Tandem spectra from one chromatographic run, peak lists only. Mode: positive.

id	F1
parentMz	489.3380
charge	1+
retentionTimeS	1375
Mass	norm. int.
471.1197	100
472.0897	32
453.1642	28
443.2374	19
445.1886	17
361.1126	11
362.2176	10
477.7675	10
447.1508	10
371.3230	9
389.3837	8
457.3202	8
429.2086	7
404.4347	7
452.5452	7
385.4208	6
387.1802	6
353.2045	6
//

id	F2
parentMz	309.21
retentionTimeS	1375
Mass	norm. int.
291.1067	100
253.0584	53
277.0873	37
281.2155	35
292.0579	15
249.1076	14
263.2039	14
220.9237	9
273.0511	8
265.1900	8
235.0475	6
239.0038	6
209.0168	5
290.2246	5
282.0262	4
247.2700	4
213.2560	4
255.0588	4
//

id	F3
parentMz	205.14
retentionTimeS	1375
Mass	norm. int.
187.0231	100
189.9851	74
168.9097	34
163.0218	29
176.9903	26
149.0495	22
188.0032	20
126.9026	17
164.1066	16
135.0764	14
158.8832	10
144.9871	9
139.0715	9
161.9621	8
161.0382	7
109.0286	5
132.0743	5
171.1265	5
//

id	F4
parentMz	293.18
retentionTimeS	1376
Mass	norm. int.
275.0756	100
148.9965	39
166.9946	36
219.1162	26
220.1258	22
247.1457	20
257.1714	14
265.1385	14
233.2446	11
261.1438	9
276.0100	9
126.9756	9
274.2165	8
237.0181	7
177.1523	5
189.2100	5
235.1849	5
250.9706	5
//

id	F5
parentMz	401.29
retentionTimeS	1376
Mass	norm. int.
383.0774	100
355.3775	19
357.2006	18
347.2137	16
384.3453	15
369.0903	11
259.2305	10
354.8572	10
327.0930	10
359.9760	9
321.0516	8
365.0335	8
373.1435	8
358.3995	7
273.2207	7
341.2041	6
345.3186	6
339.2636	6
//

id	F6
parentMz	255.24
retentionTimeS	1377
Mass	norm. int.
130.0600	100
237.1211	84
219.1521	18
155.9696	17
211.0203	13
227.1759	12
238.0381	10
209.1462	10
185.1833	9
210.0308	7
213.1926	7
171.1748	6
196.1556	6
109.0334	5
215.1645	5
228.1461	5
192.8874	5
222.9883	5
//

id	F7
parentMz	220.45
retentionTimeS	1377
Mass	norm. int.
202.1142	100
203.0456	72
204.1318	60
179.0795	40
178.0290	30
177.0951	15
192.0931	12
174.9793	11
206.0424	11
161.0831	10
150.1322	8
174.1111	8
205.1702	8
164.1708	8
175.9107	7
193.2279	7
109.0181	6
188.1782	5
//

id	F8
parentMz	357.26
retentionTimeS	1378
Mass	norm. int.
339.0466	100
340.2591	31
312.0191	18
311.2885	17
314.8969	14
321.1690	13
297.1717	11
338.0997	9
309.1958	9
257.2346	8
296.2300	8
314.1545	8
211.0095	7
298.1069	7
325.1167	7
329.2054	7
282.9901	7
271.3165	7
//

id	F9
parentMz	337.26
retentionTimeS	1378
Mass	norm. int.
319.1064	100
291.1321	19
301.0495	17
320.2497	16
292.9682	8
254.9059	6
309.2804	6
239.1793	6
189.0515	5
283.1253	5
294.1091	5
292.1813	5
295.2710	5
225.0589	4
249.0869	3
170.1544	3
278.0960	3
265.9916	3
//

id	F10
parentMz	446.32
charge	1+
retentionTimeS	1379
Mass	norm. int.
428.1296	100
429.0013	29
401.2331	23
410.0859	23
403.0223	19
400.0918	18
427.2612	17
411.2088	16
414.1505	11
415.1072	10
404.3647	10
364.0030	9
385.0176	9
320.1325	8
437.4116	8
283.0156	8
387.1129	7
340.1783	6
//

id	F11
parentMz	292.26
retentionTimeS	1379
Mass	norm. int.
219.1115	100
274.1626	32
275.0486	14
237.0833	9
152.0101	6
230.1033	5
264.0847	4
250.2013	4
248.0374	4
256.0997	3
151.0656	3
247.2592	3
234.1828	3
204.2050	3
246.0581	3
232.1152	3
249.1957	2
235.1884	2
//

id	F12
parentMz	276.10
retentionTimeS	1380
Mass	norm. int.
258.1127	100
248.2091	24
257.2221	19
230.2491	18
233.1855	12
234.1271	10
185.9418	10
261.0329	10
190.1457	8
259.0060	8
216.0472	8
232.1234	7
180.1459	6
204.8858	5
193.9089	5
218.2456	5
217.0269	5
215.1293	4
//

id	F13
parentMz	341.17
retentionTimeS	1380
Mass	norm. int.
285.1095	100
323.0746	24
229.0907	11
324.0265	3
309.0713	3
295.2892	2
296.1252	2
305.2459	2
//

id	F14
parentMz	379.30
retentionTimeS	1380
Mass	norm. int.
361.2018	100
239.1479	55
362.2681	27
133.0680	21
343.2316	17
347.1519	16
335.3077	13
319.0118	11
229.1298	10
333.1551	9
251.1604	9
273.1553	9
184.8806	8
346.4300	8
189.1865	7
351.0193	6
297.1360	6
334.3361	6
//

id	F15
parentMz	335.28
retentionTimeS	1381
Mass	norm. int.
317.0817	100
195.0270	60
318.1668	17
132.9433	17
229.1074	14
299.0782	11
273.0782	10
291.3190	9
289.2217	9
275.2526	9
177.0778	6
306.9566	6
219.2157	6
151.1492	5
257.3024	5
207.1463	4
305.2707	4
262.9188	4
//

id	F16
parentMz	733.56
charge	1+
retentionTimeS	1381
Mass	norm. int.
715.2572	100
697.5338	31
587.0731	27
689.4213	27
605.4681	18
647.5469	17
675.1085	16
690.1357	14
407.4918	14
716.2014	13
507.2956	11
635.4983	11
606.8314	10
561.7289	10
688.9169	10
591.4000	9
424.1044	9
537.9749	9
//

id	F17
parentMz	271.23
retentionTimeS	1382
Mass	norm. int.
253.1592	100
225.0179	9
254.1429	7
215.0152	6
235.0759	6
211.0449	6
230.0105	6
175.1368	6
226.0059	6
229.0211	5
227.0170	4
227.9825	4
161.0903	4
213.0325	4
191.0967	4
200.1448	4
177.0384	4
201.1394	3
//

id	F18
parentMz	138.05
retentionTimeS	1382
Mass	norm. int.
95.8932	100
110.0021	43
121.1042	29
120.0828	9
109.1363	7
68.9620	3
94.8881	3
//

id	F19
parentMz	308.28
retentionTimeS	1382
Mass	norm. int.
291.1076	100
290.0903	80
248.1132	12
263.1870	10
249.1636	6
234.1576	6
262.1230	6
209.2223	6
281.0890	5
273.2485	5
292.1381	5
240.2613	5
201.8994	4
229.2582	4
272.0359	4
276.2881	4
267.1069	4
280.0172	3
//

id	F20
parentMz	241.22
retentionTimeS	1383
Mass	norm. int.
223.0487	100
213.1496	39
108.9318	37
205.1440	37
123.0132	26
199.0573	26
135.0452	18
223.9148	17
197.0813	13
194.7814	13
121.0335	13
94.9811	12
181.1614	11
82.9794	9
171.1339	9
96.9401	7
232.0311	7
198.2523	6
//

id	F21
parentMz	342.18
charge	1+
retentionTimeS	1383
Mass	norm. int.
285.1202	100
286.1379	80
324.1791	78
288.3002	19
229.0885	14
230.1522	8
297.1219	7
174.9977	7
323.2483	6
325.0201	4
211.1004	4
300.1670	3
296.1709	3
309.9918	3
299.1848	2
282.1614	2
//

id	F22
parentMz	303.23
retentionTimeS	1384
Mass	norm. int.
285.1576	100
267.0992	21
256.9760	18
245.1145	16
286.2434	15
259.2756	11
260.9536	8
243.1054	7
271.1172	7
247.0493	7
189.1390	6
177.1598	6
275.1429	6
258.1698	5
215.0674	5
241.0280	5
197.1188	5
206.9267	5
//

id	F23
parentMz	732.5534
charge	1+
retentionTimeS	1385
Mass	norm. int.
714.5914	100
467.0425	73
696.3942	37
689.2999	33
694.4963	33
400.9651	24
613.2205	21
646.6449	18
670.2257	18
666.2383	18
455.1053	15
494.3057	15
672.1775	15
297.8700	14
669.5066	14
715.5115	13
276.9110	13
518.2348	11
//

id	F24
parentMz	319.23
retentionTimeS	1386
Mass	norm. int.
301.1085	100
273.0111	14
283.1934	12
302.0115	10
261.0063	9
259.1016	8
287.1600	8
276.2431	6
277.1092	6
262.9300	6
291.1780	5
233.0123	5
219.0633	4
202.9957	4
231.1929	4
255.2034	4
223.0930	4
257.1831	3
//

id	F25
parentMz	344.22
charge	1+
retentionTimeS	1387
Mass	norm. int.
326.1843	100
325.1881	35
288.2185	26
175.0775	15
289.2867	8
213.0215	5
176.1385	5
//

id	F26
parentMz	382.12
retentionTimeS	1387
Mass	norm. int.
365.0743	100
201.1386	23
364.1860	21
237.1463	20
219.1583	17
338.3224	9
363.2863	7
347.0728	6
329.0937	5
181.0480	5
346.1494	4
147.0474	3
322.1191	3
135.1257	2
337.2167	2
320.1483	2
//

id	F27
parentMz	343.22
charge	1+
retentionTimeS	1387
Mass	norm. int.
324.1660	100
325.1628	53
288.2910	28
175.1345	16
289.2542	16
211.0824	5
176.0909	5
133.1052	2
119.0085	2
//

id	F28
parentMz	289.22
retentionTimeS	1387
Mass	norm. int.
271.0857	100
187.0297	58
185.0156	30
253.1566	24
271.9664	15
243.1313	9
261.2358	8
233.0297	7
201.0632	7
231.0972	7
130.9249	7
197.1260	6
144.9613	5
203.0613	5
183.1052	5
109.1292	5
262.2777	5
229.9445	5
//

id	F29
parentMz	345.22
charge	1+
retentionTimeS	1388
Mass	norm. int.
327.1471	100
326.1060	71
289.2354	25
288.2516	16
175.0419	12
176.0806	8
213.1075	5
214.1321	2
133.0449	2
309.0945	2
//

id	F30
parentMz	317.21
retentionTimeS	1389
Mass	norm. int.
299.1726	100
271.1065	16
285.2046	15
275.1625	13
205.1420	12
300.1174	10
281.2176	10
243.0935	8
289.2138	8
257.1379	7
233.0555	6
273.2721	6
195.1681	6
219.2775	6
220.1537	6
223.1821	5
253.2722	5
255.1642	5
//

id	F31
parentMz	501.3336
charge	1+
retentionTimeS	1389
Mass	norm. int.
483.1490	100
205.9303	92
363.4010	82
296.3244	22
484.1447	21
465.2271	19
340.1524	19
458.1340	16
457.3688	14
413.2288	14
373.2926	14
441.0150	13
265.3208	10
293.1452	9
355.1906	8
456.2373	8
468.9032	8
426.9926	8
//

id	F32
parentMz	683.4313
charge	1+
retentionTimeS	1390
Mass	norm. int.
625.3801	100
664.8746	54
647.1958	40
665.3909	37
555.3835	29
485.5586	23
421.2560	21
655.2181	20
666.2758	18
523.1699	18
639.3610	16
611.2070	14
625.9396	13
581.4349	12
653.0806	12
571.4084	11
454.3293	10
624.3077	9
//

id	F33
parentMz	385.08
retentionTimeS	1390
Mass	norm. int.
367.1725	100
305.1527	78
366.1812	59
349.1927	35
339.1018	26
341.2166	19
306.2307	17
321.0523	16
353.0710	15
327.1938	13
217.1525	12
297.0634	12
231.1488	11
273.0998	10
356.3328	10
357.2589	9
329.0455	9
368.1688	9
//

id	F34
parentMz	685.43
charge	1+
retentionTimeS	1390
Mass	norm. int.
666.9272	100
627.1602	35
667.7334	29
623.5399	19
621.1387	17
637.3676	15
249.0613	12
597.1337	12
628.0471	11
557.1328	11
676.3004	10
459.9925	9
569.2366	9
407.3630	9
558.3232	9
641.3884	8
662.6660	8
323.1830	8
//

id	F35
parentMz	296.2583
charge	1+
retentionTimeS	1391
Mass	norm. int.
279.1067	100
278.1290	72
261.2371	13
268.2106	9
255.1414	9
250.1048	8
236.1395	7
251.2145	5
233.1064	5
220.1756	4
140.9879	4
269.2188	4
281.2288	4
212.2142	4
118.9687	3
240.2055	3
192.2095	3
208.1279	3
//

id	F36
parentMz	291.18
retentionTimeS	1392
Mass	norm. int.
234.9437	100
273.0136	89
178.9428	27
249.1416	25
263.1860	16
245.2932	13
259.0508	12
255.1479	11
231.2189	9
274.3044	9
247.2910	7
273.7156	6
205.1084	5
175.1650	5
151.0166	4
188.9575	4
246.1599	4
221.1418	4
//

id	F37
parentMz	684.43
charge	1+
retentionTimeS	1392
Mass	norm. int.
666.1702	100
626.3700	43
666.8667	43
557.1520	37
625.6403	37
627.1549	32
613.4850	22
640.5759	20
648.3019	19
524.3201	18
286.2845	17
620.5353	17
517.4591	17
623.2884	17
610.0659	17
655.2557	13
586.7532	13
641.2405	10
//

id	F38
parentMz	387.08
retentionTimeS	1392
Mass	norm. int.
369.1033	100
368.1344	60
305.2375	34
341.1155	34
351.1149	33
329.1797	19
343.3220	18
273.0236	13
327.2029	13
326.3646	11
306.2004	10
359.3161	10
358.3916	10
271.0734	10
329.9895	10
313.0311	10
231.0545	9
205.0596	8
//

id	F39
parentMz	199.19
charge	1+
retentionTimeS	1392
Mass	norm. int.
181.0983	100
171.0347	23
157.0580	18
96.9737	15
111.1207	15
97.9870	14
184.1911	13
153.1203	12
82.9722	11
181.9456	10
163.0865	10
86.0035	10
80.9176	9
141.1393	9
124.9078	8
99.9869	8
128.0747	7
96.0880	7
//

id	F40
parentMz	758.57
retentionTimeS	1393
Mass	norm. int.
740.1721	100
604.3075	52
613.4967	50
579.1448	35
723.1737	34
731.7692	33
660.9940	33
631.4592	32
275.0513	31
474.2570	29
741.2691	29
412.2343	24
553.9457	20
722.4472	19
522.6130	18
473.2267	18
695.1773	16
728.3347	14
//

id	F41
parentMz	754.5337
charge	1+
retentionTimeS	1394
Mass	norm. int.
695.2767	100
571.4719	18
718.2285	12
708.7453	6
626.3895	5
736.5999	5
737.3491	4
333.0862	3
499.0168	3
639.4693	3
673.1700	3
303.2405	3
466.1734	3
736.0989	3
332.2246	3
549.5446	3
568.2851	2
666.0099	2
//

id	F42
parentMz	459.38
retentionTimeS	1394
Mass	norm. int.
441.2242	100
442.1826	28
331.1202	20
440.4936	13
436.7334	12
413.1375	11
423.1047	10
397.2206	9
383.3564	9
218.0392	8
416.0511	8
400.2442	8
432.4164	7
347.1329	7
415.2229	7
390.9402	7
314.2152	7
414.2471	6
//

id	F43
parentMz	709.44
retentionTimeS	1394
Mass	norm. int.
691.0785	100
581.3338	67
451.1372	24
621.8602	24
667.1835	21
625.6741	20
692.2929	19
664.2426	18
665.3225	18
665.8666	17
660.8798	16
524.1458	16
483.0981	16
629.5078	16
701.0319	15
507.2535	15
628.9889	15
254.1311	14
//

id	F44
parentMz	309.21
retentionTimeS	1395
Mass	norm. int.
291.1169	100
253.1497	85
221.0071	76
277.0052	51
263.1116	13
273.1310	12
292.2256	10
114.9911	9
290.1986	9
249.2105	8
264.0996	8
161.0739	8
281.2055	8
250.0419	8
267.1509	7
234.8167	7
231.2916	6
282.1682	5
//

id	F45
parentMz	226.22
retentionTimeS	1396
Mass	norm. int.
209.1698	100
191.0999	95
208.0527	22
108.9669	11
134.9832	10
111.0135	10
142.0783	8
94.9165	7
113.9436	6
121.0262	6
149.1850	6
156.0411	6
128.0020	5
170.1182	5
125.1216	4
153.1204	4
194.1305	4
184.1446	4
//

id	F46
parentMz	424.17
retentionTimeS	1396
Mass	norm. int.
406.1706	100
405.2758	97
278.1919	76
407.1873	25
379.1849	22
378.3355	16
388.3018	15
364.3773	11
361.0151	10
397.0978	10
395.2859	8
353.2657	8
377.0728	8
295.1437	8
363.3615	8
243.1499	7
367.1973	7
390.2406	6
//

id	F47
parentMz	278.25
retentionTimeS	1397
Mass	norm. int.
261.1780	100
243.1869	46
260.1253	33
219.1056	16
232.1629	7
222.2234	7
236.1697	6
205.1638	6
177.0761	6
163.0925	5
208.1276	5
196.0078	5
194.1453	5
218.1181	4
182.1661	4
187.0643	3
250.0855	3
233.1132	3
//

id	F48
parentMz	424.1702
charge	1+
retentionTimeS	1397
Mass	norm. int.
407.1369	100
406.2080	40
279.1975	33
389.2741	19
379.1707	13
367.3371	12
381.2544	9
347.2784	9
365.1283	9
408.0495	8
309.6955	8
344.9567	7
393.1736	6
357.2599	6
370.3915	6
382.1471	5
397.9974	5
388.4249	4
//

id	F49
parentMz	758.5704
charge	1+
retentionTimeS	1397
Mass	norm. int.
741.3223	100
697.6207	43
632.4675	41
627.3264	30
714.6606	30
631.2340	28
722.7007	27
712.3802	27
610.0851	26
742.0323	26
515.5461	25
702.3358	22
672.2578	18
275.2400	17
605.8920	16
723.5334	15
341.2054	15
636.4343	15
//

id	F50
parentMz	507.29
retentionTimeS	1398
Mass	norm. int.
489.1340	100
449.3276	83
490.1450	18
450.2181	17
462.1910	17
471.2289	16
465.1450	15
447.5256	14
497.8705	13
498.8727	13
379.2829	12
451.1830	12
464.1703	10
477.2548	9
439.1402	9
463.0043	9
395.4405	8
380.1621	7
//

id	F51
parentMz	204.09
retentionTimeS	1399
Mass	norm. int.
186.0457	100
125.9079	63
168.0030	42
138.0486	14
189.1423	11
176.1124	7
162.1605	6
144.0853	4
186.8371	4
160.0328	3
148.1479	3
158.1308	3
161.1640	2
134.0957	2
//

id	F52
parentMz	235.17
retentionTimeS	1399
Mass	norm. int.
179.0305	100
217.0589	14
189.0169	4
206.9100	3
149.0734	3
122.9156	2
//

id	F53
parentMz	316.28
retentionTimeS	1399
Mass	norm. int.
105.9999	100
255.2470	95
298.0860	93
288.0535	12
233.2797	9
299.2628	9
256.2127	9
220.1913	8
280.1370	7
274.1201	6
234.1930	6
188.9540	6
238.1969	5
232.1066	5
270.9850	5
242.2010	5
284.1349	4
301.1151	4
//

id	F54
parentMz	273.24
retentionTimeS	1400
Mass	norm. int.
255.1151	100
256.1404	24
245.2375	21
227.1032	21
231.2062	20
229.1491	17
214.2628	16
213.0212	15
237.1505	11
241.0755	10
199.0002	10
230.2684	10
203.1706	8
228.1597	6
193.1034	5
113.9971	5
209.1422	5
215.0657	5
//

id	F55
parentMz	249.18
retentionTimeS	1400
Mass	norm. int.
193.0904	100
231.0523	12
189.0936	3
137.0666	3
203.0703	2
//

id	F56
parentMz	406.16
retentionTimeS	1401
Mass	norm. int.
388.1307	100
387.1418	39
389.0216	23
370.1937	13
304.9927	10
361.3089	10
377.9944	10
362.1346	9
343.2511	9
374.4501	8
345.2352	8
376.2560	7
261.1594	7
201.1739	6
346.0429	6
275.0616	6
369.4493	6
323.0035	5
//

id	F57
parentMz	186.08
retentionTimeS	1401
Mass	norm. int.
168.0623	100
143.9616	39
125.9846	23
126.9368	11
130.0692	11
98.0478	8
141.9904	7
138.0525	6
158.0774	6
87.8723	4
154.1552	4
95.8546	3
144.8703	3
104.0747	3
143.0757	2
87.0525	2
//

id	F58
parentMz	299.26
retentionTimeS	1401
Mass	norm. int.
281.0670	100
263.0583	18
282.1141	17
271.2983	15
199.0661	12
253.2402	11
267.0533	11
225.2231	10
240.0446	9
239.1256	8
257.0656	8
272.0899	5
255.2915	5
253.9879	4
212.9612	4
241.0002	3
219.1812	3
129.0532	3
//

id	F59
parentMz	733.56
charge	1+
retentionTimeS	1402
Mass	norm. int.
715.3742	100
689.3362	31
601.3729	29
653.1371	24
479.4837	24
714.6359	21
665.2863	20
606.4031	20
478.8349	18
365.2249	16
498.8982	14
657.4302	13
690.1573	13
674.9658	12
418.6723	12
560.4242	11
427.3072	10
397.1136	10
//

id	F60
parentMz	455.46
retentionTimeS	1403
Mass	norm. int.
226.1415	100
230.1972	98
437.2028	31
438.3061	10
411.2930	7
409.2123	6
327.2258	4
419.2613	4
397.2857	3
258.2299	3
309.3116	2
393.1760	2
439.1469	2
202.2153	2
423.0291	2
//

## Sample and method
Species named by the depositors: Coral reef sea water
MS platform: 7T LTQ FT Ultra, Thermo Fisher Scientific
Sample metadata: treatment: off reef seawater; method: reverse phase LC, positive ESI, FT-ICR; material: seawater dissolved organic matter extract; setting: near-shore hard bottom reef
Dataset: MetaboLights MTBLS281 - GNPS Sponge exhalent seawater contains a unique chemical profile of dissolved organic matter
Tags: Coral reef sea water
